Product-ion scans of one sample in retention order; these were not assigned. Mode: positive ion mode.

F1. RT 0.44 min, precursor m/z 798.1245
peak_mz = { 160.075, 177.102, 622.027, 161.078, 623.031, 178.105 };
ab = { 999, 196, 162, 110, 30, 25 };

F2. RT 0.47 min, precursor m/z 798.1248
peak_mz = { 160.075, 622.028, 161.077, 177.101, 623.029 };
ab = { 999, 195, 184, 169, 34 };

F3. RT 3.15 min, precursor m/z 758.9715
peak_mz = { 316.114, 227.065, 387.152, 245.076, 133.059, 317.119, 189.087, 187.071, 288.118, 286.106, 143.119, 258.106, 217.079, 129.101 };
ab = { 999, 685, 474, 460, 362, 214, 203, 202, 195, 186, 172, 172, 130, 126 };

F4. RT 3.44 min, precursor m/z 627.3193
peak_mz = { 624.035, 627.320, 625.035, 542.012, 623.026, 560.018 };
ab = { 999, 914, 250, 132, 58, 54 };

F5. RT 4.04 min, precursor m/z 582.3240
peak_mz = { 582.322, 579.809, 579.318, 144.072, 89.058 };
ab = { 999, 118, 113, 62, 57 };

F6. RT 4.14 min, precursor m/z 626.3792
peak_mz = { 623.032, 624.032, 541.009, 622.026, 478.988, 540.004, 559.019, 542.009, 476.996, 477.989, 394.976, 456.989, 415.974 };
ab = { 999, 298, 107, 52, 44, 39, 39, 31, 30, 26, 24, 21, 21 };

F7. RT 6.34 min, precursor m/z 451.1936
peak_mz = { 313.274, 405.161, 423.174, 314.274, 282.275, 406.166, 421.128, 387.149, 424.182, 369.152, 403.128, 95.087, 257.245, 239.238 };
ab = { 999, 307, 131, 113, 79, 72, 68, 65, 53, 53, 50, 48, 45, 44 };

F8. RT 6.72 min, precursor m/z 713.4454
peak_mz = { 713.445, 371.157 };
ab = { 999, 16 };

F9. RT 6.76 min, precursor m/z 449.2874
peak_mz = { 449.286, 419.177, 401.173, 437.188, 420.181, 337.162 };
ab = { 999, 122, 63, 44, 24, 22 };

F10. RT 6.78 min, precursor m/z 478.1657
peak_mz = { 478.165, 449.128, 450.127 };
ab = { 999, 115, 48 };

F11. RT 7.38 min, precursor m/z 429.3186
peak_mz = { 429.319, 165.091, 355.214, 373.229, 339.218, 357.226, 371.188, 340.225, 427.214, 337.194 };
ab = { 999, 252, 167, 159, 112, 94, 76, 58, 53, 50 };

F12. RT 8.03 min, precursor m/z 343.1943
peak_mz = { 343.194, 229.074, 263.095, 189.042 };
ab = { 999, 44, 40, 39 };

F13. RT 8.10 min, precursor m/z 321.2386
peak_mz = { 319.196, 133.101, 147.114, 128.987, 157.016 };
ab = { 999, 248, 245, 234, 231 };

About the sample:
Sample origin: Mus musculus
Mass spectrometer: impact
Study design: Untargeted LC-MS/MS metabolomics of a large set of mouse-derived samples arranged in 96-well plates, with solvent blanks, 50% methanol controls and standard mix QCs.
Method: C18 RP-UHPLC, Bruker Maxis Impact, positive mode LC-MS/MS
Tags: GNPS, Metabolomics, mus musculus
